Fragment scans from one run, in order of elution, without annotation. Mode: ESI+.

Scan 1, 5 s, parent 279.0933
54.9853 | 2
98.9714 | 100
149.0156 | 12
158.9889 | 68
159.0249 | 88
159.0557 | 2
173.0443 | 2
177.0367 | 3
201.0357 | 15
205.0734 | 2
219.0068 | 7
219.0435 | 35
219.0799 | 42
219.1150 | 2

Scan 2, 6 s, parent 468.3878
89.0680 | 5
133.0867 | 6
177.1083 | 1
283.1751 | 36
283.1898 | 8
451.3459 | 6
451.3674 | 4
451.3865 | 2
468.3924 | 100

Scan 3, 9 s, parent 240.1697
73.0294 | 9
73.0331 | 15
85.0386 | 26
89.0618 | 15
127.0886 | 49
133.0843 | 11
177.1116 | 12
180.9765 | 16
195.1236 | 100
198.0908 | 30
205.1028 | 6
223.1168 | 100
223.1454 | 7
240.1712 | 16

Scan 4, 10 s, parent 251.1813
93.0334 | 12
102.1305 | 8
121.0314 | 27
149.0261 | 100
149.9902 | 5
152.0543 | 15
174.9926 | 5
177.0567 | 16
190.9047 | 6
205.0856 | 23
205.1210 | 6
209.0945 | 17
233.1240 | 18
233.1499 | 6

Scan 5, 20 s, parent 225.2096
60.0810 | 6
88.1088 | 22
102.1231 | 100
150.0385 | 2
151.0239 | 5
151.0465 | 17
179.0404 | 9
183.0703 | 4
183.0993 | 7
207.0342 | 23

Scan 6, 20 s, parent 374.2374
57.0340 | 3
87.0418 | 3
89.0564 | 9
133.0789 | 12
145.0806 | 4
177.1028 | 4
189.1034 | 2
195.1045 | 3
207.1179 | 2
251.1396 | 3
269.1492 | 4
292.1226 | 2
313.1654 | 2
357.1972 | 100

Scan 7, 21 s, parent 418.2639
89.0577 | 4
101.0600 | 5
112.8931 | 5
114.8908 | 5
186.9974 | 6
188.0052 | 4
189.1080 | 4
221.1366 | 7
254.0000 | 10
336.1472 | 11
336.1705 | 6
401.2345 | 100
401.2618 | 9
418.2580 | 64

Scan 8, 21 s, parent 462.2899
112.9006 | 3
133.0893 | 6
341.0182 | 27
357.2092 | 5
429.0977 | 25
445.2147 | 21
445.2614 | 72
445.2820 | 10
462.2854 | 100

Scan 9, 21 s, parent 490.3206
112.8962 | 15
114.8949 | 6
133.0906 | 4
136.9370 | 7
252.8552 | 9
268.8322 | 5
292.8735 | 13
294.8717 | 9
294.8781 | 4
310.8381 | 17
392.8454 | 8
437.1791 | 7
473.2966 | 5
490.3191 | 100

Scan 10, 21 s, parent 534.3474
114.8957 | 6
210.8780 | 4
218.9414 | 3
236.9138 | 3
272.8279 | 17
288.0948 | 8
293.8767 | 5
294.8705 | 6
369.9260 | 4
370.7979 | 8
432.8379 | 6
434.2000 | 4
517.3131 | 7
534.3453 | 100

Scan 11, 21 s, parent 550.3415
112.8946 | 20
114.8922 | 22
270.8174 | 24
272.8235 | 33
284.9770 | 42
294.8759 | 34
296.8859 | 17
303.9410 | 22
384.9490 | 19
450.7969 | 21
451.8200 | 16
452.8037 | 100
479.1688 | 16
533.3129 | 59

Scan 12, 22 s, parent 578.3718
136.9394 | 47
218.9435 | 43
234.9172 | 23
300.9458 | 54
308.8495 | 10
316.9193 | 74
332.8898 | 12
382.9473 | 11
398.9221 | 33
414.8903 | 10
480.7464 | 10
480.9227 | 100
496.9055 | 24
578.3730 | 90

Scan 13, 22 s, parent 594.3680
136.9407 | 46
218.9444 | 49
234.9172 | 32
300.9441 | 18
315.9120 | 2
316.9196 | 96
332.8934 | 20
398.9250 | 37
414.8953 | 30
496.8989 | 100
512.8580 | 4
512.8760 | 8
577.3376 | 4
594.3636 | 11

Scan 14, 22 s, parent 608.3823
112.8941 | 78
114.8932 | 79
136.9427 | 90
236.9062 | 15
292.8795 | 67
300.9450 | 51
310.8362 | 52
394.9028 | 20
428.0575 | 41
510.1227 | 22
510.7912 | 100

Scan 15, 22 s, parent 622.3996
112.8999 | 7
136.9360 | 6
234.9159 | 5
268.8329 | 4
276.8983 | 5
278.9054 | 3
292.8819 | 4
294.8753 | 6
414.9055 | 6
524.7430 | 13
524.8476 | 5
562.1723 | 3
562.8529 | 4
622.4023 | 100

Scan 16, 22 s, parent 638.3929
114.8910 | 27
136.9384 | 44
278.9018 | 36
292.8718 | 41
294.8712 | 100
308.8499 | 31
376.9333 | 45
392.9111 | 42
456.8839 | 30
458.8718 | 80
474.8503 | 93
538.8850 | 32
540.7070 | 58
540.8796 | 50

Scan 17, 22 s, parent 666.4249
136.9344 | 5
192.9579 | 5
220.9356 | 7
292.8723 | 4
294.8756 | 16
300.9354 | 6
332.9018 | 22
368.9033 | 9
468.8196 | 7
470.7729 | 5
530.8408 | 10
568.7701 | 8
606.2310 | 11
666.4167 | 100

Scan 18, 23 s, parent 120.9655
61.0644 | 70
67.9885 | 5
103.1068 | 2
120.9622 | 100

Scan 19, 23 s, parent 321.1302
94.9278 | 1
96.9287 | 1
124.9241 | 1
136.9405 | 5
138.9377 | 26
140.9378 | 13
220.9152 | 2
220.9414 | 11
222.9063 | 4
222.9420 | 10
234.9259 | 2
236.9221 | 3
238.9125 | 12
321.1316 | 100

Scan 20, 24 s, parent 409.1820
112.8949 | 4
114.8920 | 7
136.9379 | 8
210.8726 | 2
212.8712 | 4
212.9714 | 30
234.9166 | 9
308.8524 | 2
310.8208 | 2
310.8450 | 18
310.9097 | 2
310.9449 | 12
311.1258 | 4
409.1813 | 100

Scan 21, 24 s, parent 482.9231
112.8927 | 26
136.9400 | 55
138.9417 | 51
218.9393 | 56
220.9404 | 25
236.9160 | 23
286.8027 | 26
300.9415 | 37
302.9041 | 32
318.9233 | 100
332.8945 | 28
334.8887 | 17
384.7801 | 24
384.9435 | 72

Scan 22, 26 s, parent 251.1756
86.0996 | 18
88.0781 | 11
120.0800 | 9
121.0976 | 4
130.0851 | 7
148.0775 | 8
149.0232 | 5
149.0340 | 1
251.1760 | 100

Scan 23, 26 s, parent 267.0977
94.9332 | 6
121.0649 | 5
249.1866 | 5
267.0975 | 100

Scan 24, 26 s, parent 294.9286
88.1135 | 2
112.8983 | 4
114.8994 | 2
123.1201 | 13
136.9393 | 25
157.0495 | 3
294.9288 | 100

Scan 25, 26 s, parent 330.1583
88.1122 | 1
91.0557 | 9
91.0665 | 2
98.9849 | 1
149.0247 | 9
295.2117 | 11
313.1408 | 9
313.1583 | 9
330.1592 | 100

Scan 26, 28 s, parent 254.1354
73.0347 | 3
219.1213 | 5
219.1339 | 21
254.1359 | 100

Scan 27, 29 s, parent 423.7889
378.2640 | 100

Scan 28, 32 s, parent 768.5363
302.1865 | 1
376.2594 | 100
393.2865 | 57
751.5115 | 12
768.5373 | 17

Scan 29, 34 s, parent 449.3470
74.0982 | 16
84.0815 | 1
86.0976 | 1
215.0920 | 1
297.1380 | 1
376.2626 | 6
432.2074 | 1
449.3484 | 100

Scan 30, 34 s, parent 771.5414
376.2592 | 44
377.2624 | 82
378.2656 | 100
379.2679 | 36
393.2865 | 24
394.2900 | 48
395.2927 | 49
396.2285 | 2
396.2961 | 22
398.2391 | 2
414.2176 | 2
753.5226 | 2
754.5261 | 27
771.5478 | 54

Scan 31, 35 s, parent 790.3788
105.0699 | 2
267.1304 | 3
387.1807 | 20
404.2056 | 10
414.2151 | 100
415.2172 | 95
790.3711 | 3

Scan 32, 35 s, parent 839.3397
425.1349 | 27
453.1677 | 100
463.3637 | 30
464.3683 | 26
839.3447 | 19

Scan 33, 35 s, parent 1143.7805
376.2604 | 65
393.2868 | 100
751.5144 | 28
768.5391 | 95
1126.7810 | 1
1143.7861 | 38

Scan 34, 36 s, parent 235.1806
58.0687 | 15
85.8318 | 2
86.0983 | 100
235.1811 | 64

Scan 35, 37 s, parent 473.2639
59.0613 | 15
86.0988 | 13
235.1821 | 3
236.1837 | 24
237.1846 | 33
237.1969 | 12
238.1943 | 11
473.2575 | 100

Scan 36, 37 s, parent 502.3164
88.1121 | 11
88.1183 | 4
119.0868 | 20
502.3166 | 100

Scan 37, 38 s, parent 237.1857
58.0678 | 2
59.0707 | 1
86.0983 | 23
87.1012 | 23
88.1045 | 6
237.1870 | 100

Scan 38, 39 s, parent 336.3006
86.0982 | 11
102.1288 | 16
235.1813 | 100
336.3040 | 4

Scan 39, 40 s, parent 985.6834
235.1808 | 100
610.4274 | 82
985.6818 | 24

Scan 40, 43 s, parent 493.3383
102.1309 | 1
118.1229 | 2
235.1904 | 3
257.1625 | 55
258.1672 | 100
259.1103 | 3
259.1710 | 52
431.1035 | 1
432.9973 | 2
433.0722 | 2
433.1316 | 4
475.1186 | 2
493.3397 | 74

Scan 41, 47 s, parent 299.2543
96.9536 | 10
109.1002 | 9
116.0550 | 21
118.0525 | 12
130.9389 | 58
148.0259 | 10
150.0224 | 10
187.0012 | 100
243.0664 | 27
245.2305 | 17
258.1721 | 10
281.0479 | 8
281.2471 | 38
299.2570 | 13

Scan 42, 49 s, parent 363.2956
111.0444 | 9
123.1095 | 28
129.1342 | 21
129.1491 | 10
140.1465 | 7
149.0232 | 14
164.0719 | 15
164.0872 | 11
198.9729 | 27
224.1690 | 49
242.9494 | 22
242.9904 | 100
290.2136 | 87
303.0098 | 10

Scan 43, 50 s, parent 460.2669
119.0881 | 37
133.0660 | 2
135.0844 | 11
281.1425 | 18
415.2125 | 80
443.2087 | 6
443.2549 | 31
460.2683 | 100

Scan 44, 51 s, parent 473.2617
59.0618 | 8
59.0690 | 2
235.1834 | 3
315.1825 | 2
357.1567 | 4
386.2300 | 9
412.9796 | 3
473.2639 | 100

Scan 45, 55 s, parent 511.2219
83.0470 | 1
119.0808 | 4
175.0184 | 4
215.0503 | 8
255.0838 | 1
315.1037 | 1
330.8749 | 2
333.1272 | 4
339.2930 | 2
393.1452 | 21
433.1805 | 10
450.9994 | 7
451.2227 | 2
511.2251 | 100

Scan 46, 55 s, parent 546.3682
89.0590 | 20
99.0471 | 4
135.0771 | 10
327.0549 | 15
365.1335 | 25
365.1449 | 8
426.1654 | 44
432.9300 | 9
486.1063 | 28
537.8469 | 83
546.3746 | 100

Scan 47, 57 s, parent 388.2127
105.0712 | 3
106.0762 | 7
163.0733 | 4
328.0750 | 6
328.0835 | 14
328.0921 | 15
343.1468 | 6
371.2342 | 10
388.2156 | 100

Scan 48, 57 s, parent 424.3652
89.0594 | 13
133.0870 | 31
239.1482 | 100
407.3489 | 96

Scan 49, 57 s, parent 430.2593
88.1127 | 46
102.1317 | 4
430.2592 | 100

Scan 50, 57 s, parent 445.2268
59.0619 | 3
202.9648 | 13
220.9706 | 5
220.9777 | 8
333.0941 | 3
445.2301 | 100

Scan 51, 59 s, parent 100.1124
53.0399 | 6
55.0579 | 95
58.0659 | 9
83.0875 | 78
100.1149 | 100

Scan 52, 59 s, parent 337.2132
59.0672 | 5
86.0995 | 8
103.1335 | 2
216.9484 | 2
216.9630 | 2
235.1807 | 21
236.1357 | 2
236.1871 | 22
337.2139 | 100

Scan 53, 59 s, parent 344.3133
98.9852 | 29
163.0762 | 11
164.0809 | 11
174.9946 | 23
175.0094 | 5
215.0275 | 15
233.0370 | 7
250.9998 | 23
251.0493 | 7
326.0125 | 5
327.0030 | 33
327.0791 | 100
327.1995 | 23
344.3127 | 16

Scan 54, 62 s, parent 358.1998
91.0572 | 14
152.0596 | 2
167.0856 | 2
215.0185 | 5
313.1451 | 19
341.0916 | 100
358.2041 | 74

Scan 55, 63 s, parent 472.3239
233.1911 | 8
315.1781 | 100
412.1091 | 33

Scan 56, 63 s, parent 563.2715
59.0645 | 6
380.9171 | 2
440.9469 | 4
563.2711 | 100

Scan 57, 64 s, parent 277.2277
86.0980 | 28
98.9745 | 3
111.0471 | 1
157.0195 | 14
158.0114 | 1
216.9866 | 4
217.0397 | 9
277.2264 | 100

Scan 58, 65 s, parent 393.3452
125.0708 | 1
209.1284 | 3
271.9434 | 2
272.9707 | 1
275.1747 | 3
292.2039 | 2
293.1853 | 4
302.1913 | 4
320.2604 | 1
333.1496 | 2
376.2586 | 100
393.3477 | 10

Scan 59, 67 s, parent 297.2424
57.0731 | 7
79.0575 | 5
122.0350 | 3
126.0647 | 5
149.0219 | 100
150.0276 | 97
154.0463 | 5
195.9185 | 8
206.0927 | 29
279.2358 | 10
280.1609 | 36
280.2053 | 9
297.2419 | 4

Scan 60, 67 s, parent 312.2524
73.0299 | 53
89.0625 | 17
121.0651 | 10
133.0826 | 35
183.1048 | 79
211.1016 | 21
239.1487 | 100
267.1492 | 46
295.1334 | 6
295.1480 | 6
295.2086 | 18

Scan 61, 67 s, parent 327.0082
80.9747 | 3
98.9861 | 36
174.9812 | 12
174.9945 | 44
250.9981 | 35
327.0119 | 100

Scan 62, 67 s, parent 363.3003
119.0875 | 4
198.9668 | 14
241.0289 | 9
242.9551 | 3
242.9892 | 30
290.1988 | 20
290.2166 | 5
346.2011 | 11
363.3043 | 100

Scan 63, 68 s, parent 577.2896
59.0629 | 11
277.2151 | 7
298.9586 | 8
301.1505 | 2
334.8683 | 2
559.3804 | 28
560.3959 | 27
577.2863 | 100

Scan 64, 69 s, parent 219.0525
54.9882 | 5
54.9917 | 3
73.0360 | 6
98.9762 | 100
159.0033 | 40
159.0357 | 61
189.1199 | 6

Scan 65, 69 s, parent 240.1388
73.0303 | 16
85.0486 | 5
127.0885 | 74
133.0825 | 9
195.1197 | 55
195.1328 | 15
223.1190 | 100

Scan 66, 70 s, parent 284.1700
73.0340 | 8
88.1153 | 2
89.0617 | 29
129.1009 | 5
133.0861 | 26
155.0416 | 6
177.1109 | 6
211.1124 | 5
239.1498 | 100
267.1392 | 64
267.1683 | 22
284.1658 | 62

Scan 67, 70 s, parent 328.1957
73.0333 | 10
89.0549 | 3
98.9844 | 3
109.1001 | 5
133.0849 | 16
174.9919 | 8
177.1062 | 4
205.1040 | 4
223.9454 | 21
283.1703 | 49
293.1600 | 10
311.1649 | 64
311.2584 | 16
328.2000 | 100

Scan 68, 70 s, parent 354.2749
84.0800 | 12
88.1140 | 100
210.1261 | 5
252.1635 | 21

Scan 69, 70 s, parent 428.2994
73.0325 | 5
88.1126 | 6
89.0620 | 3
100.1142 | 5
121.0629 | 3
133.0887 | 2
165.0857 | 5
177.1093 | 4
271.1509 | 18
299.1441 | 17
383.2757 | 5
411.2783 | 4
428.2964 | 100

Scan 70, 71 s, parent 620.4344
88.1126 | 21
102.1314 | 1
277.2063 | 4
575.1686 | 11
603.3919 | 6
603.4179 | 6
620.4309 | 100

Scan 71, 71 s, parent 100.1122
53.0426 | 10
55.0571 | 100
58.0720 | 2
83.0877 | 65
100.1143 | 71

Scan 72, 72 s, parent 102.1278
58.0720 | 1
60.0470 | 26
60.0840 | 19
102.1293 | 100

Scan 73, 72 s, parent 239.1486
84.0807 | 42
89.0661 | 12
152.0700 | 48
154.0930 | 32
163.0814 | 17
169.0962 | 76
197.0887 | 100

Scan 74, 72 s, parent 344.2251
98.9852 | 32
174.9913 | 22
215.0266 | 15
233.0347 | 7
250.9976 | 36
251.0175 | 5
251.0596 | 6
327.0075 | 63
327.0350 | 5
327.0790 | 100
327.1922 | 27
327.2137 | 8
327.2469 | 5
344.2248 | 24

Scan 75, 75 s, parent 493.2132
91.0518 | 54
119.0855 | 31
310.8850 | 100

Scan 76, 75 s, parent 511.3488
88.1126 | 11
88.1223 | 6
119.0816 | 3
338.1221 | 5
339.2924 | 2
390.2263 | 17
390.2474 | 31
477.3296 | 9
478.3490 | 100
494.1829 | 9
494.2091 | 46
494.2334 | 23
511.3489 | 21

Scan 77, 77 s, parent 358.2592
137.0904 | 4
152.0683 | 6
165.0556 | 7
193.1286 | 2
225.1489 | 8
229.0451 | 12
253.1440 | 19
256.9713 | 11
281.2103 | 26
297.9729 | 3
309.2031 | 38
341.0959 | 100
341.2763 | 10

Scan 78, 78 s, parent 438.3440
227.1998 | 100
421.2990 | 12
421.3170 | 12

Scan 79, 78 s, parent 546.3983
119.0877 | 4
133.0834 | 3
247.1997 | 3
271.1371 | 4
291.2264 | 7
335.2624 | 4
403.2341 | 3
409.2083 | 9
411.1133 | 13
451.1427 | 6
529.1912 | 39
529.2740 | 4
529.3739 | 31
546.4009 | 100

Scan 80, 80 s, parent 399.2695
98.9752 | 3
180.9795 | 3
256.9648 | 23
299.1645 | 5
338.9690 | 100
399.2652 | 88

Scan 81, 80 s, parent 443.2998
172.9437 | 3
322.9811 | 2
338.9989 | 43
443.2972 | 100

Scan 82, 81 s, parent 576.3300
88.1134 | 49
455.9012 | 8
496.4263 | 9
559.3801 | 2
576.3259 | 100

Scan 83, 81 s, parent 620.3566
88.1123 | 8
277.2069 | 2
620.3580 | 100

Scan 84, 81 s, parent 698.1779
498.1559 | 3
521.1309 | 33
594.1696 | 15
638.1474 | 100
638.1708 | 70
656.1747 | 22
698.1763 | 93

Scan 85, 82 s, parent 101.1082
55.0568 | 17
56.0610 | 20
59.0640 | 35
84.0936 | 26
101.1094 | 100

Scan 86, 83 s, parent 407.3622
123.1253 | 4
150.0508 | 4
207.0341 | 6
208.0320 | 16
214.9562 | 8
223.0649 | 7
224.0601 | 3
224.0714 | 10
298.0831 | 11
324.1900 | 6
324.2357 | 2
334.2744 | 25
390.1124 | 15
407.3623 | 100

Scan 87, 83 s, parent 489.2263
105.0713 | 100
119.0531 | 27

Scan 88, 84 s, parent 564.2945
119.0816 | 6
119.0897 | 23
133.0693 | 7
279.1175 | 4
413.2057 | 36
547.2402 | 9
547.2648 | 100
564.2897 | 82

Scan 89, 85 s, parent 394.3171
195.1233 | 2
227.2011 | 100
229.9304 | 7
303.1896 | 1
333.9536 | 3
334.2271 | 6
377.2691 | 41
377.2889 | 17
377.3058 | 8
377.3137 | 2
394.3158 | 25

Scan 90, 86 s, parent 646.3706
100.1117 | 5
100.1277 | 3
119.0839 | 4
178.1112 | 3
498.1382 | 6
547.2681 | 24
573.1826 | 10
629.2337 | 21
629.2594 | 6
646.3764 | 100

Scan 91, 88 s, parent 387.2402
59.0634 | 15
98.9855 | 5
105.0724 | 9
173.1265 | 11
215.1361 | 8
233.0270 | 5
264.9486 | 7
267.1640 | 100
283.0099 | 4
327.0781 | 16
327.1785 | 21
327.2018 | 6
327.2174 | 8
370.1405 | 4

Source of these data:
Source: Homo sapiens
Material: subcutaneous adipose tissue
Treatment: before acute exercise
Method: QTOF positive mode
Dataset: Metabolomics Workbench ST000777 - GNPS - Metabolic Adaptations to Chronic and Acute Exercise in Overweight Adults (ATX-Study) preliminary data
